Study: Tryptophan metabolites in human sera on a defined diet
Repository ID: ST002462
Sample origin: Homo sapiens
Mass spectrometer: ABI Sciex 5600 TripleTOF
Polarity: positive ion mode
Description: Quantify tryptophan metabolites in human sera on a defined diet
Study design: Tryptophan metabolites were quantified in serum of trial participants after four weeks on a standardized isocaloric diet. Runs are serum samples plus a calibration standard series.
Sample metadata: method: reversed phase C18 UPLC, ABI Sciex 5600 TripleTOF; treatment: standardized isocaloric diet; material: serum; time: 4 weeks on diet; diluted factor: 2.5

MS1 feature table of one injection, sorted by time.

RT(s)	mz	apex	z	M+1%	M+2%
1037	367.378	9.5e1	-	-	-
1037	408.793	9.2e1	-	-	-
1037	339.204	8.0e1	-	-	-
1037	279.124	5.7e1	-	-	-
1037	84.050	4.6e1	-	-	-
1040	391.376	2.0e2	-	-	-
1040	293.173	1.0e2	-	-	-
1040	54.036	8.2e1	-	-	-
1040	57.056	6.1e1	-	-	-
1044	305.296	5.8e2	-	-	-
1044	287.288	3.7e2	-	-	-
1044	191.197	1.6e2	-	-	-
1044	469.364	1.2e2	-	-	-
1044	296.290	1.1e2	-	-	-
1047	198.204	2.4e2	-	-	-
1047	226.240	2.3e2	-	-	-
1047	212.221	2.1e2	-	-	-
1047	151.162	9.8e1	-	-	-
1049	240.257	3.7e2	-	-	-
1049	430.427	2.5e2	-	-	-
1049	177.180	2.1e2	-	-	-
1053	467.422	4.5e2	-	-	-
1053	163.162	4.0e2	-	-	-
1053	121.111	3.5e2	-	-	-
1053	250.203	3.3e2	-	-	-
1053	311.185	3.2e2	-	-	-
1053	95.093	3.1e2	-	-	-
1053	149.144	3.0e2	-	-	-
1053	366.275	3.0e2	-	-	-
1053	135.127	2.7e2	-	-	-
1053	111.126	2.2e2	-	-	-
1053	392.382	2.0e2	-	-	-
1053	167.158	2.0e2	-	-	-
1053	153.143	1.9e2	-	-	-
1053	137.144	1.8e2	-	-	-
1053	109.109	1.6e2	-	-	-
1053	143.119	1.4e2	-	-	-
1053	297.278	1.3e2	-	-	-
1053	97.109	1.3e2	-	-	-
1053	113.142	1.2e2	-	-	-
1053	220.133	1.1e2	-	-	-
1053	111.089	8.2e1	-	-	-
1053	81.075	8.1e1	-	-	-
1056	489.407	2.2e2	-	-	-
1060	429.366	1.5e2	-	-	-
1060	217.127	1.4e2	-	-	-
1060	429.421	1.3e2	-	-	-
1060	370.852	1.2e2	-	-	-
1060	313.181	1.1e2	-	-	-
1060	263.266	9.9e1	-	-	-
1060	416.323	9.7e1	-	-	-
1060	371.861	9.1e1	-	-	-
1060	236.191	8.3e1	-	-	-
1060	171.116	6.8e1	-	-	-
1060	394.305	6.7e1	-	-	-
1060	354.342	5.6e1	-	-	-
1060	188.071	4.1e1	-	-	-
1063	122.106	7.7e2	-	-	-
1063	68.016	5.3e2	-	-	-
1063	124.097	2.9e2	-	-	-
1063	108.089	2.6e2	-	-	-
1063	150.141	1.3e2	-	-	-
1063	98.968	1.3e2	-	-	-
1063	173.095	1.1e2	-	-	-
1063	385.879	8.4e1	-	-	-
1063	412.822	8.3e1	-	-	-
1063	228.219	7.3e1	-	-	-
1063	451.353	6.7e1	-	-	-
1063	164.159	5.9e1	-	-	-
1063	100.964	3.0e1	-	-	-
1065	313.308	3.8e2	-	-	-
1065	398.385	2.2e2	-	-	-
1065	390.818	1.6e2	-	-	-
1065	405.377	1.6e2	-	-	-
1065	431.436	1.5e2	1	46	-
1065	424.826	1.1e2	-	-	-
1065	92.043	3.5e1	-	-	-
1067	80.055	2.2e2	-	-	-
1067	136.124	1.3e2	-	-	-
1067	118.096	7.5e1	-	-	-
1067	209.211	4.3e1	-	-	-
1067	103.964	4.0e1	-	-	-
1067	51.013	3.9e1	-	-	-
1067	69.998	3.4e1	-	-	-
1070	478.384	7.0e2	-	-	-
1070	384.369	5.1e2	-	-	-
1070	226.240	5.0e2	-	-	-
1070	212.221	4.7e2	-	-	-
1070	370.350	4.6e2	-	-	-
1070	429.421	4.4e2	-	-	-
1070	160.632	4.1e2	-	-	-
1070	281.275	3.6e2	-	-	-
1070	198.204	3.3e2	-	-	-
1070	149.146	3.3e2	-	-	-
1070	240.258	3.3e2	-	-	-
1070	156.152	3.3e2	-	-	-
1070	137.144	3.1e2	-	-	-
1070	264.296	3.0e2	-	-	-
1070	170.170	3.0e2	-	-	-
1070	366.272	2.9e2	-	-	-
